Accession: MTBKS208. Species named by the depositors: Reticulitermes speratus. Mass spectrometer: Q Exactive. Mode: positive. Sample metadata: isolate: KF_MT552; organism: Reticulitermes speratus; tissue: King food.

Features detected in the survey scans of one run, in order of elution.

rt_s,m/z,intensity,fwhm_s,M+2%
1513,251.037,7.6e4,118,-
1513,304.201,7.2e4,22,-
1515,454.462,1.8e5,18,-
1515,460.291,4.9e4,42,-
1515,385.221,4.7e4,81,-
1516,304.298,1.0e5,50,-
1516,343.174,6.6e4,158,-
1516,454.265,6.3e4,48,-
1516,429.373,5.7e4,11,-
1516,624.236,4.9e4,58,-
1516,427.368,4.7e4,24,-
1516,476.249,4.4e4,72,-
1518,437.435,6.2e4,18,-
1518,688.200,5.0e4,99,-
1520,287.238,9.0e4,22,-
1520,455.466,5.8e4,27,-
1522,304.308,1.5e5,33,-
1522,304.287,5.6e4,30,-
1522,596.510,5.4e4,17,-
1522,239.200,4.2e4,37,-
1524,294.149,9.9e4,173,-
1524,406.207,5.3e4,65,-
1524,335.222,5.1e4,53,-
1524,329.121,5.0e4,148,-
1524,262.069,4.9e4,37,-
1526,400.415,8.0e4,9,-
1526,447.348,5.0e4,30,-
1528,527.859,9.9e4,13,-
1528,378.978,6.9e4,37,-
1528,494.296,5.5e4,53,-
1528,402.249,4.3e4,11,-
1528,359.994,4.2e4,22,-
1530,482.260,4.6e4,46,-
1530,295.003,4.4e4,81,-
1530,416.228,4.3e4,46,-
1532,478.411,1.3e5,9,-
1532,446.291,6.3e4,26,-
1532,558.509,5.4e4,26,-
1532,355.284,4.2e4,26,-
1533,300.025,4.3e4,15,-
1535,287.237,7.7e4,20,-
1535,540.162,4.5e4,136,-
1535,462.234,4.4e4,13,-
1535,237.112,4.0e4,38,-
1537,334.222,4.4e4,26,-
1537,418.280,4.4e4,22,-
1537,223.988,4.3e4,27,-
1539,441.298,8.7e4,39,-
1539,304.314,8.2e4,47,-
1541,552.484,6.2e4,16,-
1541,450.234,5.8e4,18,-
1541,335.222,4.4e4,11,-
1542,327.253,1.5e5,9,-
1542,262.050,1.4e5,177,-
1542,761.221,8.8e4,214,-
1544,480.301,1.6e5,12,-
1544,428.246,9.0e4,9,-
1544,424.255,7.5e4,11,-
1544,617.280,6.8e4,9,-
1544,524.307,5.2e4,10,-
1544,456.327,5.2e4,9,-
1544,425.247,5.1e4,9,-
1544,659.271,4.8e4,62,-
1546,484.473,1.8e5,24,-
1546,423.252,1.6e5,11,-
1546,304.300,8.8e4,10,-
1546,439.274,6.7e4,14,-
1546,497.337,5.5e4,7,-
1546,530.442,5.0e4,13,-
1546,421.251,5.0e4,11,-
1546,346.222,4.6e4,62,-
1546,324.202,4.2e4,18,-
1548,467.446,9.0e4,12,-
1548,366.212,4.3e4,93,-
1553,304.225,1.4e5,14,-
1553,278.160,9.5e4,16,-
1555,511.328,2.2e5,19,-
1555,463.321,2.0e5,14,-
1555,481.294,1.6e5,13,-
1555,565.304,1.4e5,14,-
1555,490.282,9.7e4,14,-
1557,467.377,2.2e5,14,-
1557,759.629,2.0e5,7,-
1557,487.288,2.0e5,14,-
1557,376.297,1.8e5,12,-
1557,486.373,1.6e5,10,-
1557,494.249,1.6e5,17,-
1557,304.177,1.5e5,29,-
1557,524.504,1.5e5,17,-
1557,528.421,1.2e5,13,-
1557,348.202,1.2e5,30,-
1557,239.128,7.8e4,15,-
1559,458.379,1.8e5,14,-
1559,423.275,1.8e5,14,-
1559,514.369,1.8e5,13,-
1559,240.232,1.7e5,10,-
1559,440.267,1.7e5,12,-
1559,526.432,1.4e5,18,-
1559,398.400,1.4e5,12,-
1559,447.345,1.2e5,15,-
1559,379.249,8.7e4,21,-
1561,436.180,1.0e5,33,-
1563,533.341,8.0e4,7,-
1565,454.462,9.6e4,13,-
1565,490.302,5.7e4,10,-
1567,624.236,5.1e4,18,-
1569,287.205,9.2e4,16,-
1569,401.262,6.1e4,21,-
1569,450.233,5.7e4,79,-
1569,224.128,4.1e4,14,-
1571,441.298,1.6e5,28,-
1571,304.192,1.2e5,14,-
1573,304.312,1.3e5,17,-
1573,446.291,5.9e4,28,-
1573,318.154,5.9e4,474,-
1573,350.217,5.1e4,97,-
1573,305.055,4.1e4,43,-
1573,350.982,4.0e4,21,-
1573,518.363,4.0e4,8,-
1573,355.284,4.0e4,47,-
1575,457.271,8.9e4,19,-
1575,287.237,8.3e4,63,-
1575,283.263,4.0e4,67,-
1576,458.275,4.8e4,30,-
1576,598.541,4.2e4,10,-
1579,1006.662,1.3e5,10,-
1579,602.463,5.7e4,32,-
1581,464.431,8.3e4,10,-
1581,460.291,4.5e4,18,-
1583,406.207,5.8e4,27,-
1583,357.236,4.6e4,49,-
1583,388.233,4.2e4,20,-
1585,404.228,5.6e4,60,-
1585,287.200,4.5e4,13,-
1585,446.238,4.0e4,30,-
1587,554.514,5.2e4,30,-
1587,334.222,4.6e4,166,-
1587,390.249,4.0e4,76,-
1589,265.195,8.1e4,371,-
1589,336.008,5.7e4,60,-
1589,396.223,4.9e4,183,-
1589,336.238,4.2e4,97,-
1589,490.265,4.0e4,28,-
1590,223.148,9.4e4,387,-
1590,259.079,8.2e4,34,-
1590,341.195,4.7e4,16,-
1592,304.292,6.0e4,35,-
1592,460.291,4.0e4,24,-
1593,494.296,4.6e4,98,-
1595,455.322,2.1e5,11,-
1595,302.160,4.3e4,164,-
1597,481.285,2.1e5,11,-
1597,486.263,1.4e5,11,-
1597,304.301,1.4e5,28,-
1597,530.298,1.3e5,10,-
1597,536.292,1.1e5,12,-
1597,531.357,9.2e4,12,-
1597,251.200,5.9e4,22,-
1597,425.303,5.4e4,7,-
1597,512.328,5.3e4,26,-
1597,527.290,5.2e4,10,-
1597,457.310,4.6e4,7,-
1597,539.288,4.5e4,10,-
1597,532.294,4.5e4,10,-
1597,468.280,4.2e4,40,-
1597,269.175,4.0e4,11,-
1599,546.322,2.1e5,11,-
1599,500.316,1.9e5,13,-
1599,387.347,1.3e5,12,-
1599,515.379,1.3e5,10,-
1599,287.238,8.0e4,67,-
1599,538.289,5.5e4,10,-
1599,554.252,5.1e4,10,-
1599,304.323,4.5e4,36,-
1601,355.368,1.6e5,12,-
1603,420.404,8.4e4,12,-
1605,550.323,4.6e4,26,-
1607,238.064,4.9e4,32,-
1609,329.040,4.3e4,48,-
1609,388.196,4.1e4,66,-
1611,552.197,1.7e5,11,31
1611,350.060,4.9e4,105,-
1613,364.358,1.6e5,11,-
1614,304.298,1.5e5,26,-
1616,527.859,5.0e4,84,-
1621,362.181,5.1e4,59,-
1621,388.233,4.7e4,42,-
1621,462.234,4.2e4,51,-
1623,304.287,5.7e4,64,-
1625,399.347,1.9e5,33,-
1625,414.431,1.5e5,11,-
1625,304.187,1.3e5,22,-
1627,416.373,2.3e5,20,-
1627,406.244,6.5e4,73,-
1627,504.281,5.0e4,130,-
1627,422.290,4.8e4,20,-
1629,640.413,8.4e4,9,-
1629,376.379,7.1e4,7,-
1630,776.233,1.5e5,9,54
1630,477.224,5.6e4,168,-
